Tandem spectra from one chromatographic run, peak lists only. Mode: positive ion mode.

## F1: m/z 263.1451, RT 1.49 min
98.979: 30
98.999: 42
101.035: 33
106.965: 30
110.077: 35
111.077: 36
114.038: 30
114.057: 38
125.977: 30
129.105: 37
133.031: 32
133.903: 31
142.985: 31
144.082: 40
149.093: 40
157.026: 30
164.977: 35
171.938: 32
184.917: 33
192.931: 31
198.933: 52
206.940: 42
210.922: 30
211.926: 30
219.938: 35
227.133: 32
234.953: 100
239.052: 30

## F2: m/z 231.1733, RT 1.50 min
56.055: 51
97.995: 46
107.964: 52
109.000: 45
113.117: 48
117.074: 55
119.074: 54
120.959: 51
124.974: 45
129.991: 51
140.917: 100
143.092: 59
143.998: 44
145.910: 48
147.922: 53
158.974: 57
160.914: 55
164.941: 57
166.920: 68
168.924: 61
174.936: 64
182.938: 52
185.900: 51
194.905: 56
200.948: 52
201.949: 59
212.926: 78
222.921: 49

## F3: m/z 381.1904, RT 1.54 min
102.056: 100
132.105: 64
133.107: 54
136.088: 42
142.025: 39
166.055: 54
185.085: 37
206.932: 38
214.052: 39
226.908: 47
235.099: 38
251.916: 49
264.894: 37
272.890: 45
275.008: 45
276.898: 47
278.913: 43
284.911: 38
286.010: 45
313.205: 48
318.967: 43
327.371: 41
328.149: 39
330.884: 44
334.903: 55
336.139: 40
336.939: 45
369.887: 38

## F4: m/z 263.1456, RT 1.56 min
98.973: 54
116.933: 100
119.963: 59
124.971: 55
132.103: 47
134.945: 94
136.929: 48
143.039: 49
144.010: 47
147.963: 61
148.052: 47
152.957: 67
157.942: 52
158.909: 55
161.957: 87
180.906: 52
181.933: 58
183.980: 55
194.066: 49
197.067: 55
198.947: 49
200.927: 47
204.080: 47
206.886: 53
216.933: 78
234.960: 51
240.025: 53
253.948: 58

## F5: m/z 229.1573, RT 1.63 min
100.935: 25
110.072: 43
111.090: 29
113.956: 29
116.073: 100
116.933: 35
121.062: 23
121.990: 25
122.951: 25
125.961: 24
128.939: 29
128.963: 38
136.948: 24
142.063: 34
146.921: 33
161.965: 28
165.940: 24
170.969: 29
175.999: 30
176.898: 25
180.952: 24
182.940: 29
187.949: 24
194.916: 24
195.918: 28
200.008: 24
200.952: 55
210.053: 29

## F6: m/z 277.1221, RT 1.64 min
109.975: 43
110.071: 46
120.997: 76
133.061: 51
134.943: 76
140.964: 41
146.119: 53
146.999: 41
149.018: 43
151.916: 41
152.956: 45
153.034: 45
155.920: 42
157.068: 51
170.967: 43
183.914: 100
191.940: 45
198.892: 45
198.958: 43
199.927: 45
212.920: 79
219.063: 43
223.042: 48
239.930: 46
247.864: 45
252.928: 49
259.975: 47
262.884: 42

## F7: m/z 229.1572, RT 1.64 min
97.970: 87
97.997: 56
113.073: 44
116.070: 78
116.983: 48
117.075: 49
128.047: 47
128.956: 43
132.953: 56
134.943: 77
136.055: 44
140.964: 42
141.961: 46
148.945: 48
155.923: 48
160.902: 49
164.931: 48
165.015: 43
170.054: 43
173.940: 56
176.903: 46
176.978: 100
178.911: 44
182.939: 57
183.955: 47
191.943: 51
200.947: 95
215.043: 50

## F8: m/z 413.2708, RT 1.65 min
105.076: 50
112.074: 43
167.067: 42
178.092: 94
218.957: 43
222.054: 50
226.111: 42
230.934: 50
231.013: 48
244.097: 42
272.975: 43
274.895: 100
298.121: 45
307.021: 43
314.858: 46
316.859: 48
327.893: 50
332.868: 80
334.863: 96
336.913: 52
338.918: 47
344.248: 44
350.882: 58
352.871: 70
354.661: 48
361.280: 45
370.883: 74
398.849: 45

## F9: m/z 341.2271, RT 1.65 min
110.072: 90
175.163: 49
177.006: 43
185.130: 44
191.144: 51
214.920: 43
224.164: 44
224.913: 43
226.135: 50
231.903: 45
234.876: 47
239.147: 46
244.930: 43
248.736: 51
262.917: 51
269.053: 51
276.175: 100
276.968: 45
278.132: 46
282.912: 49
283.079: 47
297.198: 66
302.890: 88
306.139: 47
319.728: 47
322.919: 43
324.199: 55
329.890: 64

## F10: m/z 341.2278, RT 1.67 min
110.072: 52
132.103: 34
140.084: 46
158.997: 34
185.133: 53
188.069: 41
209.139: 36
210.055: 35
220.110: 47
233.901: 35
234.145: 38
240.189: 37
240.905: 42
252.055: 39
259.093: 44
263.184: 35
264.894: 34
267.922: 40
272.065: 38
285.179: 39
287.915: 39
295.902: 34
299.905: 36
300.293: 37
312.929: 54
316.898: 41
319.727: 54
332.722: 100

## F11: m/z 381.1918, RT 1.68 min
132.104: 72
140.110: 50
159.002: 46
173.125: 45
207.078: 53
210.113: 48
230.925: 47
232.136: 47
243.137: 45
251.913: 45
254.075: 50
258.882: 42
284.877: 42
284.924: 47
295.198: 100
298.905: 53
299.270: 42
300.887: 45
303.135: 43
310.929: 48
316.895: 45
320.901: 60
326.047: 45
336.187: 50
337.880: 47
338.010: 44
348.370: 53
359.882: 49

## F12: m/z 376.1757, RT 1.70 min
96.045: 40
115.051: 70
129.104: 45
132.106: 42
135.121: 44
154.051: 57
157.060: 44
172.062: 44
176.023: 40
177.006: 42
181.062: 100
182.048: 42
193.100: 39
199.075: 44
206.137: 43
212.111: 40
222.927: 39
225.130: 40
229.922: 39
240.075: 44
243.861: 47
260.881: 44
268.929: 45
295.892: 44
299.136: 45
347.412: 47
356.884: 56
357.880: 39

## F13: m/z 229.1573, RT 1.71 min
91.058: 33
98.973: 35
104.966: 37
110.072: 46
113.963: 31
114.921: 34
116.072: 100
117.078: 37
122.954: 34
134.943: 48
139.052: 41
141.007: 32
155.928: 38
156.921: 34
161.939: 32
164.926: 55
166.982: 43
169.918: 31
170.090: 36
173.936: 37
178.934: 36
182.936: 35
184.014: 33
190.924: 39
193.967: 39
194.030: 32
200.948: 55
206.077: 39

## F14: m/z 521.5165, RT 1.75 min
185.095: 47
258.104: 47
312.851: 47
319.195: 48
352.879: 45
381.059: 43
385.406: 47
401.257: 44
401.317: 53
413.840: 45
424.311: 55
424.472: 47
426.914: 50
430.837: 51
433.484: 48
435.343: 62
449.838: 55
451.493: 100
451.993: 53
452.158: 45
454.977: 47
459.057: 53
460.303: 52
480.488: 55
480.987: 60
498.509: 45
507.492: 45
518.748: 55

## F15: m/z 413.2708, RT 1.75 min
220.887: 44
228.139: 47
235.108: 41
251.995: 43
257.066: 40
258.946: 50
265.037: 45
283.183: 46
291.903: 49
307.872: 50
310.923: 40
313.376: 39
314.880: 53
316.857: 97
328.383: 45
328.943: 39
329.884: 39
332.868: 39
334.866: 60
349.072: 41
350.207: 39
350.876: 51
352.874: 80
361.371: 40
367.202: 41
368.888: 49
369.900: 42
370.885: 100

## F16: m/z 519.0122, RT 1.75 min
209.090: 39
243.133: 30
336.154: 40
343.115: 32
378.945: 35
400.966: 41
412.679: 30
413.120: 30
424.487: 33
424.860: 30
428.259: 34
429.834: 35
430.821: 35
433.493: 33
443.001: 36
448.197: 55
451.512: 30
451.845: 38
480.488: 54
480.991: 34
490.117: 39
494.759: 30
498.404: 45
498.504: 100
507.504: 67
515.403: 40
517.239: 40
517.292: 49

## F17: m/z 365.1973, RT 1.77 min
106.996: 41
110.098: 39
112.091: 39
123.068: 42
128.106: 79
129.101: 100
152.073: 40
159.082: 42
201.020: 38
263.914: 39
274.885: 39
275.077: 39
278.913: 43
280.880: 39
281.181: 45
286.882: 41
293.350: 48
293.865: 38
293.923: 41
293.957: 40
301.232: 39
305.374: 38
305.862: 59
323.872: 55
329.174: 39
331.895: 38
332.381: 51
350.192: 49

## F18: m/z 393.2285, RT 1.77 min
149.024: 100
164.106: 21
170.966: 22
190.089: 21
191.125: 30
198.110: 23
216.125: 41
221.926: 27
230.130: 29
231.028: 22
241.121: 22
251.910: 21
261.926: 23
264.153: 24
265.024: 30
269.909: 26
281.331: 26
295.892: 26
319.849: 24
321.906: 22
323.948: 24
331.927: 21
332.381: 26
332.885: 32
338.867: 25
340.855: 24
350.025: 21
365.860: 24

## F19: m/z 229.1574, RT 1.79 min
97.970: 43
101.952: 48
102.953: 49
110.072: 67
111.092: 42
115.965: 48
116.072: 100
116.934: 45
117.071: 52
117.958: 41
125.984: 52
135.941: 48
139.967: 49
140.047: 56
144.001: 47
149.903: 42
158.130: 45
161.901: 48
164.977: 48
168.968: 46
174.950: 51
176.980: 67
178.914: 46
189.924: 48
192.940: 58
194.910: 59
196.920: 45
212.922: 45

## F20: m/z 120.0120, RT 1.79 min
106.068: 50
116.930: 100

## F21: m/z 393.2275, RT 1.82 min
132.085: 37
136.083: 30
149.026: 67
159.092: 36
162.926: 32
164.113: 33
214.958: 35
216.127: 100
230.931: 35
249.126: 27
253.045: 27
263.177: 26
274.899: 28
276.856: 32
280.124: 27
288.986: 31
293.187: 29
299.911: 38
309.222: 32
312.098: 31
328.351: 29
338.317: 37
339.197: 30
346.860: 30
354.888: 39
356.887: 28
359.920: 34
370.190: 29

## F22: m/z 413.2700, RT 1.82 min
126.091: 30
128.106: 33
145.098: 30
155.081: 39
165.107: 29
189.012: 33
198.926: 35
221.079: 31
239.234: 31
243.019: 29
257.935: 32
284.907: 35
306.909: 36
314.853: 49
315.850: 30
316.860: 54
320.904: 35
322.910: 31
332.868: 44
334.390: 32
334.865: 43
339.362: 34
349.883: 32
350.880: 43
352.879: 44
365.362: 37
370.882: 100
371.883: 35

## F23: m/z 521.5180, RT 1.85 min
161.145: 42
203.057: 39
250.995: 41
259.098: 38
328.120: 35
353.971: 39
356.924: 35
368.431: 39
375.011: 36
383.822: 40
396.860: 40
404.449: 39
407.842: 40
410.233: 49
416.830: 38
417.329: 43
430.831: 41
435.368: 35
442.496: 40
449.344: 41
451.498: 100
452.353: 39
480.481: 45
487.328: 36
498.500: 68
501.213: 37
501.599: 39
508.500: 40

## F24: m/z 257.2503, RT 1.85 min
115.971: 42
116.931: 43
126.019: 40
133.979: 47
136.941: 56
158.932: 38
160.988: 39
166.969: 38
167.015: 53
173.945: 47
176.903: 41
181.056: 38
181.987: 39
186.093: 41
188.078: 39
194.909: 49
200.931: 46
212.921: 55
213.950: 59
216.932: 61
218.941: 72
230.926: 62
234.945: 43
235.078: 39
236.950: 100
238.935: 39
240.954: 41
252.965: 47

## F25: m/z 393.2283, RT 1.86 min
130.109: 33
142.127: 35
149.024: 51
150.093: 30
191.119: 32
209.874: 31
216.128: 100
219.113: 35
220.060: 39
241.124: 31
260.132: 34
260.913: 33
273.926: 32
276.890: 51
281.902: 41
289.995: 33
295.211: 35
309.188: 36
310.178: 46
312.872: 31
315.865: 33
318.150: 31
318.901: 36
321.185: 33
336.373: 31
368.881: 33
372.907: 33
387.128: 32

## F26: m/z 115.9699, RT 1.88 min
97.990: 53
100.957: 73
110.979: 100

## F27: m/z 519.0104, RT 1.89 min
148.065: 54
237.114: 54
303.149: 50
304.199: 55
325.024: 66
343.148: 55
369.723: 51
375.755: 68
395.487: 58
404.261: 51
404.485: 69
410.358: 77
411.411: 73
414.108: 57
419.271: 56
419.838: 62
424.315: 62
424.486: 71
427.959: 55
433.491: 98
441.486: 59
447.844: 60
456.821: 53
460.170: 54
475.256: 100
491.135: 60
499.213: 62
507.998: 56

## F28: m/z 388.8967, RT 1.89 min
101.075: 27
147.114: 27
149.026: 100
176.030: 26
201.113: 28
254.878: 28
267.139: 35
282.163: 28
290.899: 37
294.906: 49
305.130: 27
316.884: 26
320.066: 26
320.893: 34
330.077: 27
330.884: 27
331.702: 27
332.370: 31
339.886: 31
341.186: 27
343.885: 31
351.281: 28
352.154: 26
352.880: 31
355.880: 38
359.867: 30
361.208: 32
370.875: 49

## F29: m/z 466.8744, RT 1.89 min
181.062: 43
205.061: 57
251.115: 45
256.887: 44
258.773: 54
274.900: 47
291.054: 45
292.904: 42
302.889: 46
332.865: 68
334.868: 73
337.114: 45
338.885: 44
339.202: 52
350.886: 44
352.878: 45
354.871: 52
360.891: 48
366.066: 53
368.904: 49
370.891: 100
374.668: 51
374.888: 46
391.396: 50
397.364: 51
414.821: 46
414.857: 47
440.980: 46

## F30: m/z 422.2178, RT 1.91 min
110.100: 50
112.093: 49
116.072: 62
129.076: 50
157.063: 53
197.135: 100
239.143: 84
253.055: 51
267.105: 56
292.138: 64
294.907: 50
305.917: 57
308.904: 50
310.999: 58
313.211: 69
319.383: 49
321.046: 50
331.226: 62
342.853: 65
356.868: 55
357.233: 50
359.263: 50
360.894: 52
364.172: 53
368.878: 50
377.161: 50
388.362: 51
415.993: 57

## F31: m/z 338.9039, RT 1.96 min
113.121: 49
130.059: 48
162.007: 46
178.891: 47
182.043: 51
223.121: 47
224.919: 67
240.176: 47
243.921: 66
254.882: 48
257.054: 48
260.924: 100
262.931: 80
263.187: 50
269.928: 50
276.915: 48
283.066: 48
288.016: 47
292.070: 50
292.900: 72
299.869: 70
302.889: 79
305.722: 64
309.912: 53
313.905: 64
314.882: 51
319.913: 51
320.902: 84

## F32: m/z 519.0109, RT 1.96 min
212.105: 31
229.138: 32
245.043: 31
290.202: 35
339.208: 33
345.064: 50
374.861: 42
376.859: 32
385.864: 33
389.831: 47
392.854: 35
394.066: 30
405.206: 36
407.127: 37
407.979: 34
414.144: 39
425.852: 37
426.400: 31
428.849: 42
442.496: 62
451.502: 36
451.837: 33
480.494: 35
481.018: 42
498.504: 100
498.995: 30
507.505: 35
508.500: 43

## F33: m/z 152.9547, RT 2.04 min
106.000: 19
115.971: 26
116.932: 100
118.965: 32
120.083: 21
124.017: 16
134.942: 89
135.098: 21
136.106: 16
137.088: 16
152.955: 30

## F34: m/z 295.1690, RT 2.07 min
103.955: 34
116.935: 31
120.081: 30
135.022: 34
158.933: 39
170.059: 35
175.071: 36
186.944: 31
212.922: 34
214.926: 31
216.895: 31
220.902: 33
221.926: 31
223.004: 40
235.936: 33
238.923: 41
241.133: 34
242.909: 61
250.935: 30
257.069: 34
258.904: 33
260.892: 48
260.916: 35
264.173: 39
269.926: 36
276.895: 35
278.906: 100
279.934: 31

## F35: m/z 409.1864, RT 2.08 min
110.026: 53
116.070: 53
119.087: 48
129.102: 49
132.108: 55
136.041: 51
139.052: 55
152.129: 60
193.953: 49
212.134: 51
213.924: 53
230.925: 49
231.076: 48
266.708: 59
292.107: 52
292.913: 48
298.902: 68
302.920: 50
304.130: 70
312.872: 60
316.858: 100
318.889: 52
323.230: 51
328.937: 49
350.891: 60
352.877: 68
354.174: 52
368.882: 67

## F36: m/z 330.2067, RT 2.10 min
98.987: 43
120.086: 43
129.101: 43
132.108: 48
141.066: 43
154.094: 43
158.932: 48
188.080: 68
192.904: 43
212.926: 46
213.060: 41
214.912: 42
215.922: 51
216.156: 46
217.123: 100
224.905: 76
230.928: 75
233.915: 48
236.037: 54
245.869: 43
250.919: 45
261.215: 43
269.919: 44
270.915: 55
276.891: 50
281.939: 49
289.914: 61
299.911: 54

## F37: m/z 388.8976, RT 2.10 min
120.079: 55
132.105: 100
133.109: 60
149.023: 99
187.107: 54
194.938: 55
213.098: 56
230.929: 64
231.096: 64
246.938: 60
253.907: 70
260.916: 52
261.916: 54
292.087: 55
292.870: 60
310.382: 52
311.385: 54
320.877: 66
328.896: 72
329.887: 63
330.926: 68
337.381: 64
344.865: 55
355.054: 55
359.886: 55
362.208: 60
370.885: 56
379.080: 54

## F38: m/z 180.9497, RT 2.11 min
77.026: 5
95.956: 52
97.969: 99
102.054: 69
105.072: 39
106.063: 45
113.966: 83
116.933: 100
116.955: 49
118.944: 34
122.953: 46
128.947: 50
134.945: 80
138.951: 38
139.957: 31
140.047: 48
140.955: 36
142.075: 55
150.956: 60
152.957: 74
158.969: 51
159.067: 36
170.967: 25
171.127: 12
174.989: 53
176.985: 35

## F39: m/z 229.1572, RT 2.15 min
116.070: 49
120.953: 36
122.953: 41
128.952: 41
132.926: 35
134.946: 42
135.953: 47
140.967: 77
147.910: 41
152.930: 39
152.956: 44
155.920: 36
156.926: 56
160.847: 36
164.926: 46
164.946: 75
166.927: 48
173.935: 100
174.931: 41
175.951: 44
176.986: 46
178.911: 37
179.917: 44
182.937: 46
183.979: 39
185.955: 47
187.936: 49
192.001: 36

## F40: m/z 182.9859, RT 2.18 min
88.955: 89
97.961: 44
98.023: 32
101.950: 31
104.984: 35
106.964: 69
115.969: 66
116.932: 63
116.976: 32
118.930: 31
118.945: 40
122.955: 32
124.974: 76
125.979: 39
127.939: 36
128.945: 32
133.981: 89
134.946: 55
134.987: 32
135.937: 38
140.962: 47
142.986: 100
152.952: 64
155.992: 32
163.964: 31
172.971: 36
174.981: 58
176.909: 38

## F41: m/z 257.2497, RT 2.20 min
115.969: 58
117.093: 58
135.080: 53
139.123: 55
143.116: 54
158.929: 59
163.961: 58
167.917: 61
171.081: 69
172.973: 63
173.072: 58
174.994: 57
185.095: 52
186.925: 52
191.940: 62
199.943: 57
200.929: 98
207.086: 57
213.130: 59
214.928: 63
216.929: 94
216.949: 63
219.937: 92
232.935: 66
236.952: 96
239.924: 59
242.923: 67
252.952: 100

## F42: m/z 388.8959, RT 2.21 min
107.056: 46
133.031: 36
147.139: 34
149.024: 100
159.077: 44
168.103: 39
179.840: 46
186.082: 38
187.088: 35
195.075: 35
197.067: 41
202.051: 35
204.085: 50
223.037: 46
231.100: 91
289.914: 50
290.909: 72
291.890: 40
292.904: 52
294.903: 54
310.886: 39
316.850: 44
329.882: 41
330.931: 43
352.868: 55
360.399: 35
370.892: 44
377.373: 40

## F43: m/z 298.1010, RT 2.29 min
98.977: 21
99.027: 21
111.065: 24
113.090: 28
115.094: 26
119.039: 22
121.078: 21
134.945: 21
136.064: 100
137.046: 28
144.933: 26
159.135: 24
159.952: 22
186.025: 26
204.947: 22
207.880: 28
211.920: 29
212.924: 44
220.893: 23
223.114: 22
229.079: 23
231.938: 24
245.922: 23
251.920: 24
265.906: 28
267.909: 23
269.916: 23
278.912: 26

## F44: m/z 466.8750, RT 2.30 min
126.055: 35
129.013: 34
151.984: 31
157.061: 32
180.128: 33
242.102: 30
278.976: 35
292.897: 31
301.847: 34
311.894: 30
312.119: 35
312.383: 32
316.130: 35
320.155: 31
321.849: 32
330.189: 37
334.863: 80
337.209: 30
338.845: 33
351.893: 29
352.877: 100
355.880: 29
358.728: 35
360.687: 30
361.012: 30
367.812: 33
370.891: 46
372.881: 60

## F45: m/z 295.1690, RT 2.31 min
101.073: 25
107.050: 20
110.979: 20
120.081: 78
121.086: 23
123.046: 22
129.104: 40
136.062: 87
136.077: 100
138.080: 21
155.126: 21
165.057: 33
166.085: 22
167.082: 21
182.080: 34
196.927: 22
199.997: 24
202.091: 38
206.094: 25
210.896: 20
214.918: 23
218.892: 21
224.897: 32
239.178: 21
257.970: 24
261.910: 21
263.924: 22
269.918: 29

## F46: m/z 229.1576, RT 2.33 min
94.981: 57
97.990: 54
100.971: 50
116.071: 59
118.943: 53
128.963: 43
131.023: 46
135.946: 42
143.984: 52
150.914: 45
154.967: 65
158.971: 51
159.975: 49
160.885: 43
167.051: 47
168.933: 44
176.953: 46
178.916: 71
179.923: 52
182.935: 100
186.175: 60
191.941: 56
193.947: 70
194.909: 68
200.948: 59
201.003: 44
206.940: 62
208.929: 50

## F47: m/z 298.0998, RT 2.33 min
97.066: 16
136.064: 100
137.070: 26
140.919: 24
152.954: 16
155.047: 18
156.079: 18
158.928: 36
163.086: 20
172.892: 16
175.930: 16
176.112: 15
176.900: 21
185.087: 21
188.911: 16
193.006: 17
194.910: 26
200.893: 19
212.927: 18
213.924: 18
218.177: 17
232.922: 15
235.261: 26
245.904: 19
260.919: 16
267.899: 18
269.988: 22
278.908: 49

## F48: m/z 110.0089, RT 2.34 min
96.990: 100

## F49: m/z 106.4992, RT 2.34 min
106.006: 100

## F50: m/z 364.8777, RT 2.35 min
112.074: 47
116.074: 44
118.090: 42
129.103: 90
147.111: 53
165.056: 49
183.111: 46
199.112: 70
227.107: 59
239.117: 49
240.041: 53
244.167: 100
258.946: 45
277.091: 47
282.879: 47
285.085: 41
285.122: 41
286.172: 48
290.918: 42
294.876: 46
297.193: 42
308.114: 47
320.077: 47
320.390: 44
332.130: 63
334.215: 46
339.919: 48
349.191: 42

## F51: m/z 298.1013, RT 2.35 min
104.056: 13
127.989: 13
129.107: 13
136.063: 100
137.064: 14
187.094: 15
189.108: 14
191.086: 15
193.050: 13
194.913: 22
207.880: 13
212.922: 18
212.944: 13
213.918: 13
214.926: 13
216.124: 14
223.004: 13
248.943: 17
249.908: 16
250.938: 15
252.112: 15
258.904: 15
260.899: 13
265.312: 16
267.124: 13
269.129: 13
278.911: 19
290.889: 14

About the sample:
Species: Homo sapiens
Instrument: maXis
Clinical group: cystic fibrosis
Extract: ethyl acetate then methanol
Method: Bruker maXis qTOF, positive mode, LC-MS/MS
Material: sputum
Dataset: CF Sputum Samples Exacerbation Longitudinal
Repository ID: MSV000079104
